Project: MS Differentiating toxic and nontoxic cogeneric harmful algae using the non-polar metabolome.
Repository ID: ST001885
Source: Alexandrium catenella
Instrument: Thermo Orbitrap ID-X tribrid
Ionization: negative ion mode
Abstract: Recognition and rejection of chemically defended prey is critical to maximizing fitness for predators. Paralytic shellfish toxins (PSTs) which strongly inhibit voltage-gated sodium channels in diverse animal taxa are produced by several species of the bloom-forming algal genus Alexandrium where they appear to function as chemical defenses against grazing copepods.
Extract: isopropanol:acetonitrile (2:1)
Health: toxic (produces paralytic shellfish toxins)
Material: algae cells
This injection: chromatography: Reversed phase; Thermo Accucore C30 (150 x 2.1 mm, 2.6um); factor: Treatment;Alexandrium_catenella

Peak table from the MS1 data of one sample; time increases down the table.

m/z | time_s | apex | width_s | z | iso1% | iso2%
465.214 | 55 | 1.1e5 | 8 | - | - | -
287.104 | 55 | 1.0e5 | 8 | - | - | -
417.192 | 55 | 9.8e4 | 9 | - | - | -
387.026 | 55 | 9.4e4 | 7 | - | - | -
273.081 | 55 | 8.9e4 | 7 | - | - | -
277.112 | 55 | 8.9e4 | 5 | - | - | -
517.191 | 55 | 8.5e4 | 10 | - | - | -
709.359 | 56 | 4.9e5 | 17 | 1 | 49 | -
269.122 | 56 | 2.8e5 | 7 | - | - | -
529.140 | 56 | 1.6e5 | 5 | - | - | -
301.119 | 56 | 1.5e5 | 8 | - | - | -
745.300 | 56 | 1.0e5 | 7 | - | - | -
617.190 | 56 | 8.4e4 | 6 | - | - | -
707.344 | 56 | 3.7e5 | 20 | 1 | 42 | -
373.150 | 56 | 3.6e5 | 10 | - | - | -
571.275 | 56 | 2.9e5 | 9 | 1 | 27 | -
501.196 | 56 | 2.2e5 | 8 | - | - | -
475.219 | 56 | 1.6e5 | 7 | - | - | -
739.370 | 56 | 1.4e5 | 6 | - | - | -
400.169 | 56 | 1.0e5 | 7 | - | - | -
271.146 | 56 | 9.6e4 | 6 | - | - | -
555.153 | 56 | 8.8e4 | 6 | - | - | -
464.119 | 57 | 2.3e5 | 9 | - | - | -
249.153 | 57 | 2.3e5 | 7 | - | - | -
173.926 | 57 | 2.0e5 | 28 | - | - | -
297.138 | 57 | 1.4e5 | 5 | - | - | -
513.144 | 57 | 1.2e5 | 8 | - | - | -
340.140 | 57 | 1.0e5 | 9 | - | - | -
221.082 | 58 | 4.0e5 | 7 | 1 | 15 | -
510.110 | 58 | 5.3e5 | 5 | 1 | 18 | -
309.171 | 58 | 1.3e5 | 16 | - | - | -
194.989 | 58 | 9.1e4 | 7 | - | - | -
156.981 | 59 | 1.2e5 | 22 | - | - | -
235.134 | 59 | 2.3e5 | 8 | - | - | -
248.080 | 59 | 8.7e4 | 4 | - | - | -
1596.040 | 60 | 3.4e5 | 5 | 1 | 106 | 52
415.176 | 60 | 1.0e5 | 11 | - | - | -
433.208 | 60 | 1.0e5 | 8 | - | - | -
282.135 | 60 | 9.1e4 | 6 | - | - | -
547.187 | 60 | 8.7e4 | 8 | - | - | -
785.474 | 60 | 3.9e5 | 8 | - | - | -
632.365 | 60 | 2.0e5 | 4 | 1 | 24 | -
501.196 | 60 | 1.9e5 | 3 | - | - | -
193.087 | 60 | 1.5e5 | 6 | - | - | -
315.137 | 60 | 1.4e5 | 8 | - | - | -
285.117 | 60 | 1.3e5 | 9 | - | - | -
659.322 | 60 | 1.2e5 | 12 | - | - | -
717.169 | 60 | 1.1e5 | 12 | 1 | 57 | -
629.153 | 60 | 9.9e4 | 14 | 1 | 44 | -
189.008 | 60 | 8.8e4 | 25 | - | - | -
159.975 | 61 | 3.3e5 | 27 | - | - | -
182.987 | 61 | 1.4e5 | 7 | - | - | -
194.989 | 61 | 1.0e5 | 16 | - | - | -
437.241 | 61 | 1.0e5 | 10 | - | - | -
492.182 | 61 | 9.0e4 | 8 | - | - | -
462.964 | 61 | 5.2e5 | 6 | 1 | 10 | -
1067.702 | 61 | 2.6e5 | 4 | 1 | 55 | 23
418.974 | 61 | 2.5e5 | 6 | - | - | -
532.234 | 61 | 1.4e5 | 11 | - | - | -
701.174 | 62 | 1.2e5 | 15 | - | - | -
437.143 | 62 | 8.9e4 | 9 | - | - | -
1273.790 | 62 | 8.5e4 | 6 | 1 | 80 | -
1079.747 | 62 | 8.4e4 | 5 | 1 | 83 | -
297.125 | 64 | 2.8e5 | 8 | - | - | -
786.477 | 64 | 2.0e5 | 8 | 1 | 20 | 35
410.222 | 64 | 1.9e5 | 9 | - | - | -
622.359 | 64 | 1.8e5 | 19 | 1 | 46 | -
412.219 | 64 | 9.0e4 | 8 | - | - | -
257.155 | 64 | 1.3e5 | 8 | - | - | -
787.471 | 64 | 1.2e5 | 8 | 1 | 62 | -
638.354 | 65 | 1.2e5 | 14 | - | - | -
395.204 | 65 | 9.4e4 | 8 | - | - | -
295.137 | 65 | 1.2e5 | 10 | - | - | -
489.242 | 65 | 1.1e5 | 11 | - | - | -
223.134 | 65 | 8.7e4 | 11 | - | - | -
236.106 | 66 | 1.5e5 | 8 | - | - | -
221.155 | 66 | 8.4e4 | 7 | - | - | -
351.181 | 66 | 1.9e5 | 10 | - | - | -
387.286 | 66 | 1.2e5 | 6 | - | - | -
488.239 | 67 | 4.4e5 | 12 | - | - | -
239.129 | 67 | 1.3e5 | 8 | - | - | -
512.961 | 68 | 3.6e5 | 7 | - | - | -
407.169 | 68 | 2.0e5 | 7 | - | - | -
468.971 | 68 | 1.1e5 | 6 | - | - | -
623.380 | 68 | 8.8e4 | 6 | - | - | -
700.161 | 68 | 1.8e5 | 13 | - | - | -
395.244 | 68 | 9.2e4 | 4 | - | - | -
529.258 | 69 | 2.1e5 | 7 | - | - | -
671.328 | 69 | 1.7e5 | 3 | - | - | -
270.134 | 69 | 1.1e5 | 7 | - | - | -
629.369 | 69 | 9.1e4 | 7 | - | - | -
162.839 | 69 | 2.8e5 | 2 | - | - | -
201.802 | 69 | 2.7e5 | 2 | - | - | -
257.820 | 69 | 2.3e5 | 2 | - | - | -
255.823 | 69 | 2.2e5 | 2 | - | - | -
160.842 | 69 | 2.1e5 | 2 | - | - | -
205.840 | 69 | 1.8e5 | 3 | - | - | -
576.035 | 69 | 1.3e5 | 3 | - | - | -
283.138 | 69 | 1.2e5 | 11 | - | - | -
267.114 | 69 | 9.9e4 | 7 | - | - | -
